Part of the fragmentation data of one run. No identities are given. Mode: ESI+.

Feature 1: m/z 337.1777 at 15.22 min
61.0421 [50.4]
71.0446 [32.0]
91.0506 [31.8]
93.0636 [19.0]
99.0413 [9.9]
109.9691 [26.6]
121.0664 [100.0]
133.0944 [32.3]
141.0913 [16.3]
163.0716 [22.4]
188.0993 [5.5]
206.1175 [55.7]
224.1223 [11.4]
224.2674 [3.7]
245.2236 [16.1]
245.2734 [9.6]
294.1737 [13.3]

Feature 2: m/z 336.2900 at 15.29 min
91.0532 [40.6]
97.9394 [23.4]
121.0641 [89.9]
127.0734 [22.8]
145.0587 [4.2]
188.1055 [25.8]
224.1208 [19.7]
226.2024 [14.9]
244.2306 [99.9]
276.1157 [33.2]
336.2881 [100.0]

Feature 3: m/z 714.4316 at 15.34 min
91.0532 [26.6]
121.0669 [19.6]
159.0809 [16.2]
188.1105 [5.2]
204.1396 [26.0]
206.1115 [23.2]
216.1272 [6.2]
224.1254 [43.2]
293.0744 [6.8]
298.1971 [6.1]
342.1709 [100.0]
343.0169 [7.0]
397.4547 [2.7]
506.8512 [2.6]

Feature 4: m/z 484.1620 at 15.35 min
70.0271 [39.6]
82.0752 [55.4]
93.0765 [7.4]
98.0604 [29.2]
98.0874 [5.9]
113.0772 [10.6]
121.0673 [100.0]
159.0760 [24.5]
160.0726 [15.5]
188.1009 [15.3]
191.0317 [50.8]
201.1226 [6.0]
205.1102 [31.7]
206.1181 [12.8]
219.0225 [49.6]
224.1067 [22.2]
266.1413 [20.6]
297.1563 [12.5]
372.0225 [11.7]

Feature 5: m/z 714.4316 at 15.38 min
121.0650 [59.8]
144.0518 [4.2]
150.0867 [8.4]
159.0755 [21.4]
161.0983 [34.4]
176.1013 [21.0]
206.1240 [72.2]
216.1155 [4.3]
224.1268 [24.6]
246.0502 [5.6]
285.1866 [12.4]
303.9997 [5.2]
342.1651 [100.0]
343.1723 [18.2]
528.8828 [3.0]

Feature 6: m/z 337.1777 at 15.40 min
71.0506 [15.8]
91.0517 [19.1]
121.0665 [53.9]
135.0437 [54.8]
145.0636 [53.3]
147.0729 [10.3]
161.0896 [32.1]
163.0793 [7.3]
171.0868 [5.5]
175.0662 [8.6]
188.1049 [20.7]
189.0934 [12.9]
201.0769 [9.8]
206.1174 [100.0]
214.0784 [45.6]
214.1694 [12.3]
224.1293 [36.2]
232.0918 [17.5]
244.2146 [16.6]
245.2307 [21.5]
294.1702 [14.4]
296.6959 [20.0]
320.1384 [32.2]

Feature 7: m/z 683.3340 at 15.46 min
60.0404 [12.3]
98.0578 [12.5]
121.0641 [56.6]
121.9029 [2.7]
150.0856 [2.7]
159.0731 [11.9]
177.0844 [13.9]
188.1144 [24.5]
198.1039 [2.4]
206.1212 [100.0]
207.2006 [2.1]
224.1271 [29.8]
342.1731 [80.5]
343.6577 [2.4]

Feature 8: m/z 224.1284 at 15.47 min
108.0499 [27.3]
121.0632 [100.0]
150.0943 [35.2]
152.1505 [7.8]
161.0816 [24.4]
176.1052 [8.9]
177.0924 [6.3]
209.0849 [8.9]
224.1247 [84.5]

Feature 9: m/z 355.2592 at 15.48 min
71.0449 [25.0]
95.0835 [64.2]
108.0849 [30.5]
125.0950 [15.8]
154.1238 [63.9]
154.2010 [7.4]
171.1480 [100.0]
182.1481 [41.3]
184.1367 [25.3]
207.1157 [37.4]
275.1869 [25.0]
285.2892 [10.2]
319.2567 [25.0]
320.2137 [4.9]

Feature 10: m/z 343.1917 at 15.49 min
78.0447 [3.3]
91.0544 [29.4]
92.0559 [5.9]
98.0592 [8.3]
121.0648 [100.0]
122.0684 [24.1]
145.0626 [9.2]
147.0875 [3.0]
150.0891 [3.5]
156.0808 [4.3]
159.0793 [8.9]
161.1006 [4.0]
188.1042 [13.3]
189.1078 [8.3]
190.0952 [3.5]
206.1177 [31.1]
207.1212 [53.7]
224.1256 [9.9]
225.1322 [5.7]

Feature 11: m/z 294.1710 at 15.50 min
84.0759 [6.6]
89.0603 [6.6]
121.0615 [100.0]
122.8854 [8.9]
147.0811 [29.8]
148.0832 [4.4]
201.0821 [2.8]
206.1215 [3.3]
224.1299 [13.1]
288.9041 [3.7]
294.1713 [14.9]

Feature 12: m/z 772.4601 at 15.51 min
121.0643 [50.2]
145.0668 [75.7]
163.0787 [69.0]
188.1008 [32.9]
189.0814 [14.0]
206.1158 [100.0]
206.9284 [15.8]
224.1284 [52.1]
276.0971 [22.6]
342.1598 [84.5]
344.0992 [20.5]

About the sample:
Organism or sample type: Streptomyces sp.
MS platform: 6530A Q-TOF LC/MS
Latitude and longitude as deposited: 26.59 N, 102.03 W
Strain: CC228A
Title: Mexican Actinobacterial Isolates
